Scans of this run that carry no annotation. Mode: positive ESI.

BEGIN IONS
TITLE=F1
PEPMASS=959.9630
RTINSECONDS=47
411.944 15
454.964 11
496.975 13
542.781 9
546.775 9
565.935 7
565.981 14
606.792 8
715.969 6
825.975 9
937.976 3
957.996 27
958.036 20
959.964 100
END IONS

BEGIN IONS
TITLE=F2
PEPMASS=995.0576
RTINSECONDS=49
167.040 11
238.946 7
238.968 13
247.939 10
336.779 11
565.976 12
622.039 7
628.756 10
789.974 9
789.993 11
921.700 15
922.011 100
923.042 16
924.032 13
END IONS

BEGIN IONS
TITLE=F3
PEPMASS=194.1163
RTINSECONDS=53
170.959 7
176.983 4
179.099 15
194.117 100
END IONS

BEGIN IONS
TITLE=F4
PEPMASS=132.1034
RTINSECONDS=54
86.067 14
86.097 39
91.058 18
132.103 100
END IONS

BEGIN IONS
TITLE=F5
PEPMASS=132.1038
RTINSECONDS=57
86.094 100
100.018 8
113.061 34
113.967 13
115.074 19
122.017 30
END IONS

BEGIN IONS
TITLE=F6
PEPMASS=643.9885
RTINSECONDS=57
281.168 100
301.123 60
322.770 74
436.825 54
END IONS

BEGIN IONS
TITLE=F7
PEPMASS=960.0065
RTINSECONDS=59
236.060 38
358.888 50
400.832 13
503.004 18
505.762 33
566.723 28
679.003 27
808.742 22
811.830 19
843.957 43
868.664 12
872.030 30
957.988 100
END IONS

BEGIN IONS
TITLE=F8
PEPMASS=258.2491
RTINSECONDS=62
103.078 99
111.117 74
117.090 95
136.115 66
185.120 78
193.945 62
214.173 75
241.109 58
241.156 46
242.098 63
243.212 17
258.246 100
END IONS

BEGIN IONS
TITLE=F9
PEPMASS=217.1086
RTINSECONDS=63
113.963 23
155.074 22
172.997 25
176.939 23
181.127 15
182.159 15
204.031 19
217.108 100
END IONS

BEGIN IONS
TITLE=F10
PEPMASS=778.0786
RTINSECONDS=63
129.055 14
157.083 18
228.917 13
297.929 13
342.926 14
404.988 11
474.705 12
501.163 12
562.967 13
599.669 15
693.993 100
736.040 32
763.244 15
778.080 31
END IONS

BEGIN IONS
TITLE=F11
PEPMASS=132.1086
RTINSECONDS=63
86.091 100
87.494 31
113.061 98
END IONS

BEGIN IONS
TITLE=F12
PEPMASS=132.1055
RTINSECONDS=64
86.099 11
113.962 9
122.019 7
132.104 100
END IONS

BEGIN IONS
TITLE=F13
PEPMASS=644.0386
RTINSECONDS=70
195.061 83
258.931 94
329.093 60
335.004 50
380.002 56
486.135 100
526.862 83
554.931 85
609.377 38
END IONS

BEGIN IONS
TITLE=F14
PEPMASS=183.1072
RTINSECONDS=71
97.970 32
113.964 8
121.010 17
131.979 29
133.989 10
141.955 14
147.117 12
159.968 100
171.089 12
176.980 2
177.983 46
END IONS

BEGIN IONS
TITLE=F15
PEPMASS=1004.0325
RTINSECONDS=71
168.065 9
439.989 19
454.971 10
564.026 14
602.043 11
632.698 8
644.824 14
677.973 9
828.682 14
923.013 10
929.739 8
943.977 100
944.867 13
945.017 19
END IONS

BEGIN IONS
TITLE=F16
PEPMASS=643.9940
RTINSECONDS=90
387.223 74
484.225 70
501.085 86
540.046 72
641.502 100
END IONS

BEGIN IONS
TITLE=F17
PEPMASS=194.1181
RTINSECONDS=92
107.051 17
134.059 13
135.043 21
149.040 17
163.039 14
166.000 10
172.942 13
176.973 10
194.114 100
END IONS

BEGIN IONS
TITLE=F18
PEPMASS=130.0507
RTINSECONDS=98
129.071 5
130.085 100
130.164 26
END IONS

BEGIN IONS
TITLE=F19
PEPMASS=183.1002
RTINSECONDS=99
95.083 9
96.086 5
97.971 29
141.966 8
143.051 13
159.970 100
165.092 14
183.099 89
END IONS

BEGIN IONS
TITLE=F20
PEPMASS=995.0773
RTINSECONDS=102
152.067 8
250.915 6
321.927 8
341.946 6
381.959 8
417.094 6
447.785 6
534.687 6
588.661 6
678.030 5
783.882 5
789.977 13
922.008 100
922.994 18
END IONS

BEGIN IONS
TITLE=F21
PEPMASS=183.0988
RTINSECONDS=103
97.969 17
131.969 23
159.971 100
164.974 12
165.093 19
177.983 27
183.100 84
END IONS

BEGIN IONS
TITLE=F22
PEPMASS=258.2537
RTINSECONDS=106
85.100 47
140.152 53
149.140 57
201.185 43
238.228 33
239.231 24
258.254 100
END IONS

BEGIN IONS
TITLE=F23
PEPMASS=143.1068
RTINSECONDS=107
84.956 4
86.092 21
125.057 20
125.096 67
125.981 23
132.978 23
143.108 100
END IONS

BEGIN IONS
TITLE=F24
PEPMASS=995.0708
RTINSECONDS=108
257.923 9
320.918 5
321.929 7
324.939 6
401.136 5
505.930 6
550.741 6
765.927 8
861.963 5
884.854 5
922.013 100
923.012 29
924.027 11
957.773 6
END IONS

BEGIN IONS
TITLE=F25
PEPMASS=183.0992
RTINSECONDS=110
97.970 10
99.047 8
115.978 6
141.955 9
159.968 38
160.974 3
177.975 6
183.100 100
END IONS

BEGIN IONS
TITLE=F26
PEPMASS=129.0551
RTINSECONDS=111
110.067 100
129.058 73
END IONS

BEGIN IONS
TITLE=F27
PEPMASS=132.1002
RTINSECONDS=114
86.099 62
132.101 100
END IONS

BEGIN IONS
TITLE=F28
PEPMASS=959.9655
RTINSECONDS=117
165.068 26
341.206 27
343.829 16
354.864 20
357.904 16
404.875 24
469.920 25
677.989 15
760.975 16
825.989 29
843.998 13
872.350 23
957.987 100
959.952 76
END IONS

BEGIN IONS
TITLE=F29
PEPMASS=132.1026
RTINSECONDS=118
86.099 34
113.059 13
132.104 100
END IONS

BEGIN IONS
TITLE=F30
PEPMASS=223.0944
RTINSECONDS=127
101.952 10
159.969 13
177.056 17
223.096 100
END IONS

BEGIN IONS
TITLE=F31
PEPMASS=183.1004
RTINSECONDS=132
93.072 9
97.973 12
113.964 11
125.056 10
126.063 12
158.974 10
159.971 21
165.090 6
183.099 100
END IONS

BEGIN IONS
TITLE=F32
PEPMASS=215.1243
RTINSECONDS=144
80.949 7
155.071 9
163.007 6
169.080 8
179.112 7
197.135 8
198.124 6
199.063 5
199.088 9
215.124 100
END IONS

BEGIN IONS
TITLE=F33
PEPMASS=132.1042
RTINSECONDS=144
86.093 21
88.013 24
122.028 5
132.101 100
END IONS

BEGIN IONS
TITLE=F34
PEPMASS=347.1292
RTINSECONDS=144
153.059 17
154.062 21
173.130 13
177.017 13
185.080 100
198.221 19
232.236 8
274.112 4
282.062 11
311.152 22
END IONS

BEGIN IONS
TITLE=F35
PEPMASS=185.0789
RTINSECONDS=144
105.936 12
125.062 23
143.990 12
153.050 14
159.972 14
163.113 22
173.063 9
174.933 6
181.122 13
181.949 7
185.081 100
END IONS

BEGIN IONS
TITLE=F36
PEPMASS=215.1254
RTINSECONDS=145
92.904 13
142.129 13
178.095 16
181.089 32
188.977 11
215.125 100
END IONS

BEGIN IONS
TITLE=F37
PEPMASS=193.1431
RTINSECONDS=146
125.028 100
133.100 85
161.067 40
182.962 100
END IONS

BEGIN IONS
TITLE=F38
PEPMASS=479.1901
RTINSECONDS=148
134.048 16
185.078 18
186.080 20
194.053 19
197.078 25
209.079 68
227.090 100
234.091 18
281.104 22
293.110 18
299.116 15
317.126 42
348.131 18
353.115 15
END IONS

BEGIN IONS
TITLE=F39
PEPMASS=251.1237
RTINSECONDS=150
173.093 14
207.113 17
211.980 14
229.995 21
232.024 9
233.091 21
235.092 12
251.124 100
END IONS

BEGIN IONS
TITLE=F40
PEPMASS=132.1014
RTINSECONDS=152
86.098 100
89.011 17
104.007 9
113.964 26
132.100 66
END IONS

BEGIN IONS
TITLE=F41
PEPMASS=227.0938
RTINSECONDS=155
139.988 28
153.091 14
162.010 26
177.132 5
181.045 10
202.968 18
209.088 27
227.091 100
END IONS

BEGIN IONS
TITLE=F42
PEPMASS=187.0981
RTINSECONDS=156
95.086 31
97.995 10
119.981 19
123.077 26
141.098 13
146.953 13
151.072 17
163.111 17
165.965 11
168.107 15
171.108 10
178.020 17
181.129 18
187.094 100
END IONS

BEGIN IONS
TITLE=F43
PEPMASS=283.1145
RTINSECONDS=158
152.077 8
159.102 5
182.004 11
219.136 7
223.163 6
247.238 7
249.129 6
265.144 8
265.182 11
267.161 13
281.137 7
281.184 7
283.117 100
END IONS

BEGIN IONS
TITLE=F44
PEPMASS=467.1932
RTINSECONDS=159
165.034 15
169.053 14
234.929 15
243.080 15
265.157 30
287.118 15
289.105 18
313.213 11
348.120 20
391.830 19
428.040 12
455.234 20
465.238 13
467.193 100
END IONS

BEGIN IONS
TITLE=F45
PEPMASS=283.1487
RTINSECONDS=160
98.056 14
100.080 15
169.121 11
173.141 17
178.096 12
181.072 8
185.112 10
205.118 11
209.116 12
245.104 11
263.149 12
279.859 7
281.138 12
283.150 100
END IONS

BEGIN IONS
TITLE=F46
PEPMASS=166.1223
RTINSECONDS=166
102.969 100
107.087 30
130.999 27
151.097 20
162.010 26
166.121 95
END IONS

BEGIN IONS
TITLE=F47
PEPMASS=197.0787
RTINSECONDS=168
165.055 15
197.078 100
END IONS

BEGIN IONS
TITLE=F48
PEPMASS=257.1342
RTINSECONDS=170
85.099 11
89.060 19
138.864 8
176.068 12
189.112 12
257.136 100
END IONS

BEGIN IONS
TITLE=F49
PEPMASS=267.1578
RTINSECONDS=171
109.101 11
117.089 13
157.062 8
187.079 10
190.997 9
203.075 9
221.119 9
229.044 8
231.131 21
231.153 8
249.112 83
250.113 20
251.202 8
267.156 100
END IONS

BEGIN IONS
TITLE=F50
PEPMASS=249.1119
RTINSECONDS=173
124.090 6
129.075 11
159.079 15
171.078 23
173.061 6
180.048 12
187.073 7
195.133 12
197.005 9
198.075 9
201.048 3
219.097 6
220.101 8
249.110 100
END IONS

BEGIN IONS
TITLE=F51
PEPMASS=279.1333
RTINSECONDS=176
97.093 80
101.063 93
114.091 63
149.024 93
167.033 77
180.805 25
200.084 42
205.083 62
243.154 75
261.149 28
262.126 73
263.086 100
END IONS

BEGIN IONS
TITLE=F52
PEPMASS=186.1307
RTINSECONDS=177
90.946 26
107.054 30
116.948 30
119.950 16
145.102 18
163.115 100
164.119 29
168.206 12
169.090 24
171.065 17
181.123 33
181.949 11
186.130 53
END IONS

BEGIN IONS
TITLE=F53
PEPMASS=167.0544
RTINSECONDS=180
84.959 46
107.051 13
107.069 28
120.983 28
124.092 32
125.089 22
133.010 27
138.987 25
143.995 29
149.056 24
151.097 37
154.990 15
162.013 25
167.051 100
END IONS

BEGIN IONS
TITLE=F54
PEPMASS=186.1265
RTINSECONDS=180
84.960 33
99.065 36
128.098 23
145.106 20
146.107 21
149.059 22
163.113 100
167.108 27
169.087 23
170.069 24
177.003 22
181.127 47
181.949 30
181.973 21
END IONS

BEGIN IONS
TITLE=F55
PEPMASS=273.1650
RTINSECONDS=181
137.099 13
178.096 10
181.119 15
205.012 17
218.946 10
220.074 15
244.125 11
251.089 7
254.063 15
257.073 9
257.124 7
269.080 7
269.963 5
273.164 100
END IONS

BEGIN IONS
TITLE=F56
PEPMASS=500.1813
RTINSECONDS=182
167.069 14
181.051 100
181.087 14
200.071 15
231.070 11
239.043 11
247.933 15
253.043 17
280.945 11
285.064 17
299.060 11
299.195 17
343.105 24
374.962 16
END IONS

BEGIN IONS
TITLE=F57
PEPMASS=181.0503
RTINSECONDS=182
97.064 6
110.036 11
115.978 8
153.054 9
165.088 6
171.063 14
181.051 100
END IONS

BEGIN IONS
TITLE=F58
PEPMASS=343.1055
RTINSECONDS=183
103.040 7
110.032 7
145.055 7
181.048 100
182.052 8
211.077 10
238.031 7
239.131 7
297.109 30
307.112 7
309.172 7
318.935 6
325.094 14
343.107 24
END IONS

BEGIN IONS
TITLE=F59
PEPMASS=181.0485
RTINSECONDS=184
84.958 10
107.042 7
141.960 10
159.978 6
163.133 12
171.062 9
181.052 100
END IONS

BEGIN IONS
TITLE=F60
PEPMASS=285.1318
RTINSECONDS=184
135.115 10
145.042 8
151.150 8
155.064 15
177.109 9
226.147 10
233.112 16
237.033 12
241.071 9
251.125 19
285.128 100
END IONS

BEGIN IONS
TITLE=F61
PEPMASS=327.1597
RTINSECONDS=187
107.053 90
114.090 65
136.052 73
171.142 91
189.084 68
263.100 52
291.170 62
293.171 86
295.136 94
303.011 100
305.126 81
321.877 65
325.157 62
325.265 77
END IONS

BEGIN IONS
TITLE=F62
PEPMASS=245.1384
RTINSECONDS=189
125.097 12
135.088 3
143.114 3
169.090 3
171.101 5
189.111 19
190.114 7
191.120 3
195.077 3
198.994 2
203.117 3
227.130 31
228.127 4
245.141 100
END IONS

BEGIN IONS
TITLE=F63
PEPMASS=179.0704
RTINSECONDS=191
96.041 14
105.065 4
118.040 21
133.074 14
149.020 4
179.068 100
END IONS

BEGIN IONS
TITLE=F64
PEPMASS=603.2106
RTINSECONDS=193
181.048 39
197.085 58
212.995 47
253.136 50
256.178 72
265.094 43
271.113 56
309.157 36
323.038 48
392.118 38
404.170 100
441.151 40
486.926 36
601.320 47
END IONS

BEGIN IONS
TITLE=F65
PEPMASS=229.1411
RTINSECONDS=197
145.099 12
167.065 4
169.079 16
185.115 12
193.088 10
213.110 15
229.141 100
END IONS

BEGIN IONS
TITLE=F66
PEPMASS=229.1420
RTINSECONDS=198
115.077 14
116.994 10
157.102 15
163.109 10
173.083 13
181.114 12
193.126 10
203.021 12
215.099 9
229.142 100
END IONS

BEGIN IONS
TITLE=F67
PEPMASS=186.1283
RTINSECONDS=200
145.102 10
163.113 100
164.113 14
165.116 20
168.111 15
169.041 13
181.034 8
181.131 12
186.128 41
END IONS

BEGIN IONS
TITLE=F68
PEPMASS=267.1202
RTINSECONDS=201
83.052 11
129.062 8
141.059 6
191.991 11
206.018 12
208.094 14
209.024 10
231.139 10
231.160 16
232.114 14
244.907 9
251.199 11
265.069 11
267.117 100
END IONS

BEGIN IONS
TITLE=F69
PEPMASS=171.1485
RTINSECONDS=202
111.078 15
113.956 16
130.058 13
133.964 4
166.967 12
171.150 100
END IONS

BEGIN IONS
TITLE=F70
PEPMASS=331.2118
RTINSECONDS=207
139.076 72
155.110 100
175.036 32
241.077 52
281.072 44
295.197 66
297.045 28
311.115 58
320.093 41
END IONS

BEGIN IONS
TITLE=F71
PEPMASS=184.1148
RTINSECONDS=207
123.082 10
125.079 18
131.970 6
141.960 6
143.093 14
159.965 24
161.100 39
161.974 5
163.116 10
167.109 5
167.144 7
179.107 7
180.105 5
184.113 100
END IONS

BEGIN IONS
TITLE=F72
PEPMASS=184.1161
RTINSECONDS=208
75.028 12
97.972 18
101.026 12
112.976 14
113.963 27
125.059 11
125.078 4
141.963 17
143.085 38
161.099 86
163.117 24
164.840 6
179.104 12
184.115 100
END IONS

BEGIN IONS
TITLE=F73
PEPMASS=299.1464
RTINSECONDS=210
84.042 17
95.082 19
113.963 21
197.064 21
223.129 19
237.184 24
239.240 32
244.084 20
257.251 43
275.260 18
281.139 25
283.152 23
283.221 19
299.148 100
END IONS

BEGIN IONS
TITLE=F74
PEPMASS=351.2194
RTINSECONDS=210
95.049 75
141.091 100
161.060 56
169.086 65
209.076 51
230.144 77
253.141 31
259.107 56
267.854 67
290.204 49
293.043 87
312.047 82
327.113 70
349.163 30
END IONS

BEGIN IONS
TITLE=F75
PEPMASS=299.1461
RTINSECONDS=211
87.046 14
127.148 13
173.077 19
180.067 16
185.094 16
195.107 24
239.242 18
252.162 16
257.251 16
262.020 12
275.281 13
283.155 44
297.233 16
299.148 100
END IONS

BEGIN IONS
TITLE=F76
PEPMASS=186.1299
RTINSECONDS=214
75.023 14
81.067 8
88.115 21
97.026 5
99.063 13
107.048 11
125.033 12
128.952 13
145.098 18
163.116 100
164.113 13
164.131 4
181.125 48
186.132 88
END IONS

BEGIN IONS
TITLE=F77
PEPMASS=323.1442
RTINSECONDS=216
115.077 14
137.054 10
141.097 15
223.090 4
225.143 8
237.058 8
253.968 13
281.995 6
287.127 13
305.066 7
305.165 9
305.248 4
323.144 100
END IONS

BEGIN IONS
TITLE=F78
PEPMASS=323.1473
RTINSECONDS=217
159.115 5
181.072 8
209.076 9
219.129 8
224.929 5
264.282 6
265.097 5
288.897 4
297.121 6
306.198 6
306.215 6
307.017 5
313.028 5
323.148 100
END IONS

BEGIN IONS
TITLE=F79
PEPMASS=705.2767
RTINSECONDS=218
84.082 24
181.052 100
182.049 46
343.108 42
347.149 22
378.226 26
395.027 25
425.993 24
437.184 22
499.184 23
579.976 22
644.008 46
645.202 21
656.234 19
END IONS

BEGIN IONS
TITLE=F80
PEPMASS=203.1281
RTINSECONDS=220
97.104 30
115.074 16
121.101 20
140.115 22
157.175 20
167.107 24
187.132 39
203.125 100
END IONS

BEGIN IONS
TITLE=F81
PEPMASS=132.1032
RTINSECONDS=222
75.029 13
86.094 15
88.015 10
122.019 6
132.102 100
END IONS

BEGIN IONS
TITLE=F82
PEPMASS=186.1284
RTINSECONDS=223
107.082 5
131.961 4
141.052 6
145.104 8
146.103 8
150.071 5
163.113 100
164.112 10
170.116 6
177.016 5
181.126 41
182.133 5
186.131 87
END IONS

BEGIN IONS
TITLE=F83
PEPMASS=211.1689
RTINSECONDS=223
109.099 48
127.114 18
135.118 76
137.097 27
151.020 28
162.008 27
166.091 28
167.072 23
174.978 28
177.164 22
186.963 20
193.156 100
195.108 21
195.137 31
END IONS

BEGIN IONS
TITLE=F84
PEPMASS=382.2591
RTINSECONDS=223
97.102 16
112.098 17
123.119 22
179.134 10
215.128 13
236.100 10
257.108 15
277.983 14
281.019 11
281.137 12
290.211 35
331.239 10
366.033 12
382.260 100
END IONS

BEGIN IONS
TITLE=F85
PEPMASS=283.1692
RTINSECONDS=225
107.050 41
111.119 21
144.068 8
161.097 47
161.124 11
189.122 31
191.023 13
247.003 13
253.078 11
265.121 12
265.150 8
266.054 13
281.246 14
283.166 100
END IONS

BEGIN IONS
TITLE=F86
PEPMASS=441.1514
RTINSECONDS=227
147.078 11
179.004 9
190.052 15
205.084 9
249.165 11
286.184 7
304.126 10
341.228 7
395.021 8
401.075 9
407.244 7
425.217 7
439.192 13
441.147 100
END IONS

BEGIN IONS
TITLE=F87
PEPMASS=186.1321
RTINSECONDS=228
83.086 4
101.039 8
127.094 11
145.104 7
146.102 14
163.093 8
163.114 100
169.083 4
169.122 6
177.023 7
181.126 33
182.123 14
186.129 92
END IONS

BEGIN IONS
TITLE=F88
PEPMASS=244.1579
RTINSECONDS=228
99.046 23
111.113 12
157.020 11
157.099 12
164.119 12
183.064 16
191.149 11
207.105 8
225.113 8
227.128 100
227.192 8
228.135 19
234.973 8
END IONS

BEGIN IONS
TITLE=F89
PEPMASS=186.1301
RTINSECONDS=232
75.027 7
95.017 5
112.072 6
125.036 5
144.101 5
145.105 9
157.017 5
163.112 100
164.114 7
176.995 5
179.194 5
181.125 26
182.128 8
186.134 50
END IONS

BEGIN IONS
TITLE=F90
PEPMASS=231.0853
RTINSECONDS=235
80.052 49
97.063 50
115.075 57
157.108 57
169.152 46
177.096 52
179.107 70
179.141 64
184.167 75
189.122 58
211.990 100
212.162 100
213.161 46
215.126 93
END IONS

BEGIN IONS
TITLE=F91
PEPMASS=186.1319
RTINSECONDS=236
93.037 7
99.063 10
103.057 6
107.051 8
127.095 8
142.061 7
145.103 6
161.098 6
163.114 100
164.117 4
181.122 21
181.949 6
182.122 4
186.130 82
END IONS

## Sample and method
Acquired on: maXis
Run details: run type: blank
Title: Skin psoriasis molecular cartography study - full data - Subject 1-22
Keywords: Skin, Psoriasis
